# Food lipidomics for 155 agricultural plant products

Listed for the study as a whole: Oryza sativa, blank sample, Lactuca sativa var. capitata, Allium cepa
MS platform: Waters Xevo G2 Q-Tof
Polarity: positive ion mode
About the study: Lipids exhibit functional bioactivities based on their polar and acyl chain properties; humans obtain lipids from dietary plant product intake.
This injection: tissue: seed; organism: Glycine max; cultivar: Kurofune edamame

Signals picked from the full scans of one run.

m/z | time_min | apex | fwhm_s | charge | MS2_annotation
925.7664 | 6.89 | 4.3e3 | 11 | - |
1026.8330 | 6.89 | 2.4e3 | 9 | 1 |
938.7583 | 6.89 | 2.3e3 | 24 | - |
910.7459 | 6.93 | 6.6e5 | 10 | 1 | TG 54:7;O, C57H96O7 [M+NH4]+
936.8180 | 6.93 | 3.3e4 | 9 | 1 |
935.8053 | 6.93 | 1.3e4 | 9 | - |
572.5384 | 6.93 | 9.0e3 | 9 | 1 |
924.7615 | 6.93 | 2.9e3 | 9 | - |
914.7777 | 6.96 | 5.0e5 | 13 | 1 | C57H104NO7+
879.7418 | 6.96 | 3.5e4 | 11 | 1 |
955.8034 | 6.96 | 1.8e4 | 13 | 1 |
918.7900 | 6.96 | 4.4e3 | 12 | - |
919.7338 | 7.00 | 1.1e4 | 12 | 1 |
860.7310 | 7.00 | 8.3e3 | 14 | - |
898.7489 | 7.00 | 4.5e3 | 10 | - |
935.7087 | 7.04 | 4.0e3 | 12 | 1 |
985.8214 | 7.04 | 2.5e3 | 20 | - |
960.8182 | 7.07 | 5.2e3 | 18 | - |
902.7791 | 7.07 | 4.9e3 | 20 | 1 |
899.7651 | 7.10 | 3.2e3 | 18 | - |
830.7321 | 7.10 | 3.0e3 | 10 | - |
867.7724 | 7.10 | 2.6e3 | 12 | - |
864.7639 | 7.12 | 4.2e4 | 10 | 1 | C53H102NO7+
891.6835 | 7.12 | 2.9e3 | 20 | 1 |
886.7479 | 7.16 | 3.1e5 | 8 | 1 | C55H96O7 [M+NH4]+
890.7789 | 7.16 | 2.0e5 | 12 | 1 | C55H100O7 [M+NH4]+
927.7761 | 7.16 | 1.9e4 | 10 | 1 |
932.8016 | 7.16 | 7.6e3 | 14 | 1 |
931.8062 | 7.16 | 7.0e3 | 16 | - |
895.7333 | 7.16 | 5.1e3 | 16 | 1 |
912.7636 | 7.20 | 1.2e6 | 11 | 1 |
953.7908 | 7.20 | 5.3e4 | 11 | 1 | C59H105N2O7+
855.7450 | 7.20 | 1.9e4 | 10 | 1 |
917.7003 | 7.20 | 1.0e4 | 12 | 1 |
940.7959 | 7.20 | 5.8e3 | 20 | - |
933.6914 | 7.20 | 5.8e3 | 13 | 1 |
1028.8472 | 7.20 | 4.0e3 | 14 | 1 |
982.8032 | 7.20 | 2.3e3 | 9 | - |
916.7948 | 7.23 | 3.6e5 | 16 | 1 | C57H106NO7+
926.7850 | 7.23 | 3.4e3 | 12 | - |
986.8237 | 7.23 | 2.7e3 | 33 | - |
881.7569 | 7.27 | 2.8e4 | 11 | 1 |
957.8179 | 7.27 | 1.3e4 | 20 | 1 |
920.8020 | 7.27 | 3.7e3 | 14 | - |
921.7473 | 7.30 | 9.9e3 | 20 | 1 |
937.7265 | 7.30 | 2.9e3 | 24 | 1 |
987.8414 | 7.30 | 2.8e3 | 20 | - |
900.7635 | 7.33 | 7.0e3 | 14 | 1 |
934.8213 | 7.36 | 5.0e3 | 14 | - |
812.6579 | 7.36 | 4.6e3 | 8 | - |
904.7899 | 7.36 | 4.5e3 | 22 | - |
962.8373 | 7.36 | 3.5e3 | 12 | 1 |
935.8097 | 7.36 | 2.5e3 | 12 | - |
898.7579 | 7.36 | 2.4e3 | 18 | - |
862.7487 | 7.39 | 3.6e4 | 8 | 1 |
866.7768 | 7.39 | 1.1e4 | 18 | 1 |
893.7114 | 7.39 | 8.3e3 | 12 | 1 |
923.7648 | 7.39 | 4.8e3 | 31 | - |
768.6615 | 7.39 | 4.3e3 | 8 | - |
906.8026 | 7.39 | 2.8e3 | 10 | - |
891.7289 | 7.43 | 1.3e5 | 8 | - |
892.7920 | 7.43 | 1.3e5 | 12 | 1 | C55H106NO7+
929.7897 | 7.43 | 2.5e4 | 10 | 1 |
944.8223 | 7.43 | 1.7e4 | 10 | - |
933.8248 | 7.43 | 4.1e3 | 14 | - |
857.7565 | 7.43 | 3.7e3 | 8 | 1 |
890.6051 | 7.43 | 3.5e3 | 8 | - |
909.6940 | 7.43 | 2.8e3 | 16 | 1 |
888.7633 | 7.46 | 4.4e5 | 10 | 1 | C55H102NO7+
918.8102 | 7.46 | 2.8e5 | 12 | 1 |
959.8288 | 7.46 | 9.5e3 | 14 | 1 |
989.8705 | 7.46 | 3.0e3 | 21 | - |
914.7792 | 7.49 | 9.1e5 | 10 | 1 | C57H104NO7+
883.7711 | 7.49 | 1.3e4 | 8 | 1 |
970.8402 | 7.49 | 5.4e3 | 8 | 1 |
988.8468 | 7.49 | 4.5e3 | 21 | - |
971.8219 | 7.49 | 3.7e3 | 15 | - |
918.6898 | 7.49 | 3.7e3 | 10 | - |
955.8063 | 7.53 | 4.1e4 | 10 | 1 | C59H107N2O7+
840.7057 | 7.53 | 1.1e4 | 8 | 1 |
928.7952 | 7.53 | 5.2e3 | 12 | - |
1030.8645 | 7.53 | 3.5e3 | 12 | 1 |
935.7122 | 7.56 | 5.3e3 | 13 | 1 |
866.7271 | 7.60 | 2.3e4 | 8 | 1 |
942.8075 | 7.63 | 2.0e4 | 11 | 1 |
940.7965 | 7.63 | 7.6e3 | 11 | 1 |
902.7828 | 7.63 | 7.5e3 | 26 | 1 |
816.7129 | 7.63 | 4.9e3 | 13 | - |
892.7329 | 7.67 | 2.2e6 | 7 | 1 | TG 54:8, C57H94O6 [M+NH4]+
933.7604 | 7.67 | 5.2e4 | 11 | 1 | C59H101N2O6+
864.7599 | 7.67 | 3.7e4 | 9 | 1 | C53H102NO7+
946.8338 | 7.67 | 2.4e4 | 11 | 1 |
894.8298 | 7.67 | 1.8e4 | 11 | - |
902.7717 | 7.67 | 5.7e3 | 32 | - |
898.6946 | 7.67 | 4.7e3 | 11 | - |
1008.8221 | 7.67 | 4.4e3 | 15 | - |
905.7883 | 7.67 | 3.7e3 | 19 | - |
893.5155 | 7.67 | 2.4e3 | 13 | - |
892.6317 | 7.70 | 3.3e4 | 15 | 1 |
921.8212 | 7.70 | 3.1e4 | 19 | - |
931.8061 | 7.70 | 1.1e4 | 19 | 1 |
968.8102 | 7.70 | 7.1e3 | 17 | - |
906.7707 | 7.70 | 4.9e3 | 15 | 1 |
882.7161 | 7.70 | 2.4e3 | 17 | - |
890.7752 | 7.74 | 2.2e5 | 13 | 1 | C55H104NO7+
957.8139 | 7.74 | 2.9e4 | 13 | 1 |
854.7159 | 7.74 | 1.9e4 | 8 | 1 |
972.8484 | 7.74 | 1.8e4 | 8 | 1 |
931.7970 | 7.74 | 1.5e4 | 13 | 1 |
990.8581 | 7.74 | 3.3e3 | 6 | - |
916.7891 | 7.77 | 4.6e5 | 13 | 1 | C57H106NO7+
880.7319 | 7.77 | 3.4e4 | 6 | 1 | C56H98NO6+
908.7311 | 7.77 | 5.4e3 | 8 | - |
1032.8675 | 7.77 | 2.4e3 | 15 | 1 |
842.7166 | 7.81 | 8.0e4 | 8 | 1 |
921.7422 | 7.81 | 1.0e4 | 11 | 1 |
904.7900 | 7.81 | 4.7e3 | 21 | - |
930.8011 | 7.81 | 4.1e3 | 17 | - |
944.8218 | 7.88 | 2.6e4 | 9 | 1 |
942.8053 | 7.88 | 1.5e4 | 9 | - |
868.7351 | 7.91 | 5.1e5 | 9 | 1 | TG 52:6, C55H94O6 [M+NH4]+
909.7620 | 7.91 | 1.5e4 | 9 | 1 |
922.8272 | 7.91 | 1.1e4 | 19 | 1 |
894.7513 | 7.95 | 5.1e6 | 10 | 1 |
892.7925 | 7.95 | 1.5e5 | 8 | 1 |
896.1164 | 7.95 | 1.1e5 | 8 | 2 |
895.6352 | 7.95 | 8.7e4 | 6 | - |
935.7759 | 7.95 | 8.6e4 | 10 | 1 |
897.1041 | 7.95 | 7.9e4 | 6 | - |
948.8528 | 7.95 | 2.0e4 | 8 | 1 |
970.8361 | 7.95 | 1.6e4 | 6 | 1 |
897.6047 | 7.95 | 1.4e4 | 6 | - |
894.9955 | 7.95 | 7.9e3 | 8 | - |
1010.8345 | 7.95 | 6.6e3 | 6 | - |
983.6195 | 7.95 | 6.3e3 | 8 | - |
933.8185 | 7.95 | 5.9e3 | 10 | 1 |
899.7113 | 7.95 | 5.1e3 | 17 | - |
965.7936 | 7.95 | 3.1e3 | 8 | - |
893.7020 | 7.95 | 2.4e3 | 13 | - |
918.6909 | 7.99 | 3.8e3 | 15 | - |
895.9744 | 7.99 | 3.1e3 | 8 | - |
950.7920 | 7.99 | 2.5e3 | 17 | - |
918.8071 | 8.02 | 5.3e5 | 9 | 1 |
856.7330 | 8.02 | 4.9e4 | 11 | 1 | TG 51:5, C54H94O6 [M+NH4]+
959.8318 | 8.02 | 3.2e4 | 9 | 1 |
974.8687 | 8.02 | 1.9e4 | 9 | 1 |
915.6842 | 8.02 | 3.5e3 | 17 | - |
932.8236 | 8.02 | 3.2e3 | 11 | - |
882.7486 | 8.06 | 1.3e5 | 9 | 1 | TG 53:6, C56H96O6 [M+NH4]+
880.7145 | 8.06 | 4.8e4 | 9 | 1 |
818.7211 | 8.06 | 1.6e4 | 11 | 1 |
923.7682 | 8.06 | 1.2e4 | 7 | - |
924.7829 | 8.06 | 7.8e3 | 19 | - |
844.7342 | 8.10 | 3.2e5 | 9 | 1 | TG 50:4, C53H94O6 [M+NH4]+
885.7621 | 8.10 | 1.8e4 | 9 | 1 |
706.6470 | 8.10 | 5.5e3 | 9 | - |
391.2833 | 8.10 | 5.4e3 | 13 | - |
908.7681 | 8.13 | 7.5e3 | 19 | - |
906.8048 | 8.13 | 2.4e3 | 17 | - |
911.7756 | 8.16 | 5.5e4 | 8 | 1 | C57H103N2O6+
946.8365 | 8.16 | 2.6e4 | 8 | 1 |
987.8397 | 8.16 | 3.6e3 | 17 | 1 |
870.7495 | 8.20 | 2.5e6 | 8 | 1 | TG 52:5, C55H96O6 [M+NH4]+
896.7659 | 8.23 | 5.9e6 | 11 | 1 | TG 54:6, C57H98O6 [M+NH4]+
898.1320 | 8.23 | 1.5e5 | 9 | - |
899.1210 | 8.23 | 1.1e5 | 11 | - |
900.3450 | 8.23 | 3.2e4 | 6 | - |
899.6208 | 8.23 | 3.1e4 | 9 | - |
972.8511 | 8.23 | 1.1e4 | 15 | 1 |
897.0152 | 8.23 | 7.9e3 | 11 | - |
901.0834 | 8.23 | 6.4e3 | 6 | - |
897.6467 | 8.27 | 1.1e5 | 9 | - |
937.7913 | 8.27 | 9.5e4 | 11 | 1 |
898.3767 | 8.27 | 5.1e4 | 6 | - |
897.3356 | 8.27 | 2.2e4 | 6 | - |
900.5947 | 8.27 | 1.5e4 | 6 | - |
1012.8414 | 8.27 | 6.2e3 | 9 | - |
879.7406 | 8.27 | 5.8e3 | 11 | - |
985.6360 | 8.27 | 5.0e3 | 11 | - |
988.6415 | 8.27 | 3.6e3 | 11 | - |
1027.8752 | 8.27 | 3.3e3 | 13 | 1 |
976.8831 | 8.31 | 1.1e4 | 11 | - |
832.7348 | 8.31 | 5.9e3 | 11 | 1 |
966.8064 | 8.31 | 3.8e3 | 15 | 1 |
858.7510 | 8.35 | 7.0e4 | 9 | 1 | TG 51:4, C54H96O6 [M+NH4]+
820.7362 | 8.35 | 6.5e4 | 9 | 1 |
884.7682 | 8.38 | 2.1e5 | 9 | 1 | TG 53:5, C56H98O6 [M+NH4]+
922.7887 | 8.38 | 5.4e4 | 9 | 1 |
947.8455 | 8.38 | 7.8e3 | 13 | - |
961.8537 | 8.38 | 4.0e3 | 9 | - |
391.2839 | 8.38 | 3.6e3 | 13 | - |
894.7491 | 8.38 | 2.9e3 | 8 | - |
846.7525 | 8.41 | 4.4e5 | 10 | 1 | TG 50:3, C53H96O6 [M+NH4]+
970.8374 | 8.41 | 1.2e4 | 8 | 1 |
682.6476 | 8.41 | 3.4e3 | 9 | - |
709.6695 | 8.41 | 2.6e3 | 8 | - |
910.7844 | 8.45 | 2.3e4 | 13 | 1 |
872.7689 | 8.48 | 5.2e6 | 9 | 1 |
873.6481 | 8.48 | 9.3e4 | 11 | - |
913.7944 | 8.48 | 8.6e4 | 9 | 1 | C57H105N2O6+
873.9068 | 8.48 | 3.4e4 | 9 | - |
873.0083 | 8.48 | 7.2e3 | 6 | - |
943.8155 | 8.48 | 3.8e3 | 13 | - |
873.2299 | 8.48 | 3.4e3 | 9 | - |
1003.8668 | 8.48 | 2.6e3 | 17 | - |
974.8697 | 8.52 | 1.2e4 | 18 | 1 |
898.6628 | 8.56 | 8.0e4 | 13 | - |
903.3494 | 8.56 | 3.3e3 | 9 | - |
898.7854 | 8.60 | 5.9e6 | 11 | 1 | TG 54:5, C57H100O6 [M+NH4]+
899.1531 | 8.60 | 1.8e5 | 9 | 1 |
899.6678 | 8.60 | 1.1e5 | 11 | 1 |
939.8104 | 8.60 | 9.0e4 | 13 | 1 | C59H107N2O6+
899.9249 | 8.60 | 6.9e4 | 11 | - |
902.1283 | 8.60 | 5.8e4 | 9 | - |
901.3845 | 8.60 | 5.4e4 | 7 | - |
903.8066 | 8.60 | 1.6e4 | 13 | - |
987.6540 | 8.60 | 6.5e3 | 11 | 1 |
1014.8649 | 8.63 | 6.8e3 | 11 | 1 |
834.7487 | 8.63 | 4.7e3 | 17 | 1 |
968.8298 | 8.63 | 4.1e3 | 8 | - |
1028.8776 | 8.63 | 4.1e3 | 11 | 1 |
954.8291 | 8.63 | 3.9e3 | 13 | - |
900.0341 | 8.63 | 2.5e3 | 17 | - |
860.7685 | 8.67 | 6.0e4 | 8 | 1 | TG 51:3, C54H98O6 [M+NH4]+
822.7530 | 8.67 | 4.3e4 | 8 | 1 |
886.7832 | 8.70 | 2.9e5 | 8 | 1 | TG 53:4, C56H100O6 [M+NH4]+
924.7984 | 8.70 | 1.8e5 | 8 | 1 | TG 56:6, C59H102O6 [M+NH4]+
391.2839 | 8.70 | 3.3e3 | 13 | - |
929.8085 | 8.70 | 2.7e3 | 11 | - |
889.7952 | 8.74 | 5.5e4 | 9 | 1 |
972.8551 | 8.74 | 1.4e4 | 11 | 1 |
848.7685 | 8.77 | 2.6e6 | 9 | 1 | TG 50:2, C53H98O6 [M+NH4]+
912.7997 | 8.77 | 4.8e4 | 9 | 1 |
948.8545 | 8.77 | 2.9e3 | 19 | 1 |
874.7864 | 8.81 | 5.0e6 | 9 | 1 |
915.8118 | 8.81 | 7.9e4 | 9 | 1 | C57H107N2O6+
879.7907 | 8.81 | 1.2e4 | 13 | - |
990.8695 | 8.81 | 5.8e3 | 9 | - |
1004.8877 | 8.81 | 3.8e3 | 11 | 1 |
963.6537 | 8.81 | 3.6e3 | 9 | - |
601.5186 | 8.88 | 4.3e3 | 18 | - |
900.8020 | 8.92 | 5.7e6 | 13 | 1 |
901.1696 | 8.92 | 1.6e5 | 8 | 1 |
901.6842 | 8.92 | 1.1e5 | 8 | 1 |
901.9425 | 8.92 | 7.0e4 | 11 | - |
904.1478 | 8.92 | 5.7e4 | 8 | - |
903.4032 | 8.92 | 5.0e4 | 8 | - |
904.3881 | 8.92 | 3.2e4 | 8 | - |
901.3715 | 8.92 | 1.8e4 | 8 | - |
905.1269 | 8.92 | 5.8e3 | 8 | - |
989.6695 | 8.92 | 5.0e3 | 8 | 1 |
900.3879 | 8.92 | 5.0e3 | 15 | - |
884.7811 | 8.92 | 2.8e3 | 13 | - |
1031.9032 | 8.92 | 2.6e3 | 13 | - |
941.8273 | 8.95 | 8.6e4 | 13 | 1 |
1016.8820 | 8.95 | 7.3e3 | 13 | 1 |
900.3433 | 8.95 | 4.7e3 | 15 | - |
658.6512 | 8.95 | 3.3e3 | 9 | - |
899.7873 | 8.99 | 5.4e3 | 11 | - |
970.8386 | 8.99 | 3.6e3 | 13 | 1 |
956.8554 | 8.99 | 2.5e3 | 13 | 1 |
926.8140 | 9.03 | 4.0e5 | 11 | 1 | TG 56:5, C59H104O6 [M+NH4]+
862.7832 | 9.03 | 7.1e4 | 11 | 1 |
888.7978 | 9.06 | 4.0e5 | 9 | 1 | TG 53:3, C56H102O6 [M+NH4]+
967.8423 | 9.06 | 9.6e3 | 7 | - |
974.8684 | 9.06 | 6.9e3 | 15 | 1 |
391.2823 | 9.06 | 3.3e3 | 15 | - |
1004.9155 | 9.06 | 2.7e3 | 9 | - |
955.8402 | 9.06 | 2.5e3 | 13 | - |
914.8132 | 9.10 | 7.7e4 | 8 | 1 | TG 55:4, C58H104O6 [M+NH4]+
850.7822 | 9.13 | 1.6e6 | 8 | 1 |
876.6934 | 9.13 | 3.1e4 | 11 | - |
1006.8929 | 9.13 | 2.3e3 | 15 | - |
876.7984 | 9.17 | 4.8e6 | 9 | 1 | TG 52:2, C55H102O6 [M+NH4]+
917.8257 | 9.17 | 7.8e4 | 9 | 1 | C57H109N2O6+
879.1336 | 9.17 | 5.7e4 | 7 | - |
877.9395 | 9.17 | 2.8e4 | 7 | - |
992.8854 | 9.17 | 4.2e3 | 9 | 1 |
902.8159 | 9.28 | 5.5e6 | 12 | 1 | TG 54:3, C57H104O6 [M+NH4]+
903.1848 | 9.28 | 1.5e5 | 8 | 1 |
903.6996 | 9.28 | 1.0e5 | 10 | 1 |
904.9340 | 9.28 | 9.9e4 | 8 | - |
903.9570 | 9.28 | 6.6e4 | 8 | - |
906.1642 | 9.28 | 4.9e4 | 8 | - |
905.4191 | 9.28 | 4.3e4 | 8 | - |
904.4310 | 9.28 | 4.0e4 | 8 | - |
906.4046 | 9.28 | 2.6e4 | 6 | - |
906.6562 | 9.28 | 1.3e4 | 6 | 1 |
603.5308 | 9.28 | 5.8e3 | 12 | 1 |
991.6718 | 9.28 | 5.5e3 | 12 | 1 |
993.6859 | 9.28 | 4.6e3 | 12 | - |
902.2460 | 9.28 | 4.2e3 | 8 | - |
902.2956 | 9.28 | 3.1e3 | 14 | - |
943.8419 | 9.31 | 8.7e4 | 12 | 1 | C59H111N2O6+
902.6990 | 9.31 | 6.4e4 | 12 | - |
902.5582 | 9.31 | 1.5e4 | 10 | 2 |
1018.8951 | 9.31 | 7.4e3 | 12 | 1 |
902.4523 | 9.31 | 4.4e3 | 14 | - |
1032.9108 | 9.31 | 4.2e3 | 12 | 1 |
903.2797 | 9.31 | 4.1e3 | 12 | - |
952.8339 | 9.34 | 8.2e3 | 6 | - |
973.8593 | 9.34 | 3.6e3 | 19 | - |
977.8887 | 9.34 | 2.6e3 | 10 | - |
864.7995 | 9.40 | 5.3e4 | 9 | 1 | C54H106NO6+
940.8310 | 9.40 | 1.3e4 | 11 | 1 |
899.7848 | 9.40 | 3.1e3 | 22 | - |
890.8143 | 9.44 | 2.9e5 | 11 | 1 | TG 53:2, C56H104O6 [M+NH4]+
874.7828 | 9.44 | 4.2e3 | 20 | - |
928.8305 | 9.48 | 5.4e5 | 14 | 1 | TG 56:4, C59H106O6 [M+NH4]+
969.8554 | 9.48 | 1.8e4 | 13 | 1 | C61H113N2O6+
680.6315 | 9.48 | 4.7e3 | 10 | - |
896.7693 | 9.48 | 4.1e3 | 17 | - |
916.8301 | 9.51 | 1.5e5 | 8 | 1 | TG 55:3, C58H106O6 [M+NH4]+
933.7859 | 9.51 | 6.9e3 | 11 | 1 |
958.8630 | 9.51 | 4.8e3 | 12 | - |
949.7604 | 9.51 | 2.8e3 | 10 | 1 |
900.7965 | 9.55 | 8.3e3 | 19 | - |
852.7994 | 9.58 | 1.0e4 | 8 | 1 |
966.8470 | 9.58 | 4.2e3 | 8 | - |
878.8137 | 9.61 | 1.3e6 | 8 | 1 | TG 52:1, C55H104O6 [M+NH4]+
954.8452 | 9.61 | 1.5e5 | 11 | 1 | TG 58:5, C61H108O6 [M+NH4]+
919.8410 | 9.61 | 3.2e4 | 8 | 1 |
995.8874 | 9.61 | 5.9e3 | 10 | - |
994.8970 | 9.61 | 4.3e3 | 8 | - |
905.6590 | 9.65 | 7.1e3 | 11 | - |
904.8294 | 9.69 | 3.9e6 | 11 | 1 | TG 54:2, C57H106O6 [M+NH4]+
945.8554 | 9.69 | 7.3e4 | 15 | 1 | C59H113N2O6+
905.7194 | 9.69 | 5.6e4 | 7 | - |
906.2037 | 9.69 | 4.9e4 | 7 | - |
907.1912 | 9.69 | 3.1e4 | 7 | - |
905.9278 | 9.69 | 2.5e4 | 13 | - |
905.9768 | 9.69 | 2.2e4 | 7 | - |
905.1579 | 9.69 | 1.5e4 | 11 | - |
1020.9127 | 9.69 | 6.8e3 | 9 | 1 |
995.7022 | 9.69 | 3.6e3 | 9 | - |
904.7248 | 9.72 | 4.5e4 | 13 | - |
694.6485 | 9.72 | 6.3e3 | 11 | 1 |
974.8779 | 9.72 | 3.7e3 | 19 | 1 |
909.8693 | 9.72 | 2.8e3 | 11 | - |
960.8696 | 9.72 | 2.5e3 | 23 | 1 |
906.0820 | 9.72 | 2.4e3 | 11 | - |
942.8447 | 9.76 | 2.7e4 | 11 | 1 | C60H112NO6+
909.7853 | 9.79 | 4.4e3 | 8 | 1 |
930.8451 | 9.82 | 7.6e5 | 12 | 1 | C59H112NO6+
971.8710 | 9.82 | 2.5e4 | 12 | 1 |
900.7959 | 9.82 | 1.0e4 | 12 | - |
980.8604 | 9.82 | 9.2e3 | 8 | 1 |
898.7828 | 9.82 | 7.2e3 | 26 | 1 |
896.7658 | 9.82 | 6.5e3 | 12 | - |
872.7680 | 9.82 | 3.5e3 | 10 | 1 |
1000.8956 | 9.82 | 3.2e3 | 18 | 1 |
935.8021 | 9.86 | 1.1e4 | 8 | 1 |
951.7813 | 9.86 | 3.8e3 | 10 | 1 |
1046.9243 | 9.86 | 2.8e3 | 10 | - |
968.8609 | 9.89 | 2.4e4 | 6 | 1 | C62H114NO6+
892.8286 | 9.89 | 2.4e4 | 6 | 1 | TG 53:1, C56H106O6 [M+NH4]+
956.8622 | 9.99 | 7.1e5 | 7 | 1 | TG 58:4, C61H110O6 [M+NH4]+
997.8882 | 9.99 | 2.5e4 | 10 | 1 | C63H117N2O6+
961.8192 | 9.99 | 1.3e4 | 12 | 1 |
977.7932 | 9.99 | 4.9e3 | 12 | 1 |
918.8453 | 10.02 | 3.1e4 | 12 | 1 | TG 55:2, C58H108O6 [M+NH4]+
985.9016 | 10.02 | 2.8e3 | 20 | 1 |
944.8638 | 10.09 | 6.5e4 | 8 | 1 | TG 57:3, C60H110O6 [M+NH4]+
880.8342 | 10.09 | 4.1e3 | 6 | - |
947.8745 | 10.12 | 1.8e4 | 10 | 1 |
911.8030 | 10.12 | 7.6e3 | 8 | 1 |
906.8472 | 10.16 | 4.2e5 | 10 | 1 | TG 54:1, C57H108O6 [M+NH4]+
982.8784 | 10.16 | 6.6e4 | 8 | 1 | TG 60:5, C63H112O6 [M+NH4]+
1023.9166 | 10.16 | 3.3e3 | 8 | - |
932.8620 | 10.23 | 7.6e5 | 12 | 1 | TG 56:2, C59H110O6 [M+NH4]+
970.8769 | 10.23 | 7.0e4 | 10 | 1 | TG 59:4, C62H112O6 [M+NH4]+
973.8885 | 10.23 | 2.6e4 | 12 | 1 | C61H117N2O6+
937.8182 | 10.23 | 9.1e3 | 12 | 1 |
933.6815 | 10.23 | 3.2e3 | 12 | - |
953.7965 | 10.23 | 3.0e3 | 10 | 1 |
934.7459 | 10.23 | 2.6e3 | 8 | - |
1048.9452 | 10.26 | 3.5e3 | 12 | 1 |
1002.9079 | 10.26 | 2.9e3 | 22 | 1 |
958.8760 | 10.36 | 8.3e5 | 10 | 1 | TG 58:3, C61H112O6 [M+NH4]+
999.9028 | 10.36 | 2.3e4 | 10 | 1 | C63H119N2O6+
963.8362 | 10.36 | 1.1e4 | 11 | 1 |
979.8056 | 10.36 | 4.4e3 | 11 | 1 |
1029.9178 | 10.36 | 3.2e3 | 14 | 1 |
1074.9617 | 10.36 | 3.1e3 | 10 | - |
1028.9195 | 10.36 | 3.1e3 | 16 | - |
920.8604 | 10.42 | 2.0e4 | 9 | 1 | C58H114NO6+
997.8919 | 10.42 | 4.1e3 | 8 | - |
946.8759 | 10.48 | 6.6e4 | 12 | 1 | TG 57:2, C60H112O6 [M+NH4]+
989.8478 | 10.48 | 8.4e3 | 10 | 1 |
951.8350 | 10.48 | 2.8e3 | 13 | - |
984.8912 | 10.50 | 2.2e5 | 8 | 1 | TG 60:4, C63H114O6 [M+NH4]+
1025.9141 | 10.50 | 8.9e3 | 6 | 1 |
1012.9185 | 10.50 | 3.0e3 | 6 | - |
998.9023 | 10.50 | 2.7e3 | 12 | - |
1006.8254 | 10.50 | 2.5e3 | 6 | 1 |
972.8910 | 10.58 | 9.3e4 | 11 | 1 | TG 59:3, C62H114O6 [M+NH4]+
898.7792 | 10.58 | 6.2e3 | 12 | - |
903.8145 | 10.58 | 4.8e3 | 7 | - |
1013.9234 | 10.58 | 3.4e3 | 10 | 1 |
872.7639 | 10.58 | 3.3e3 | 11 | 1 |
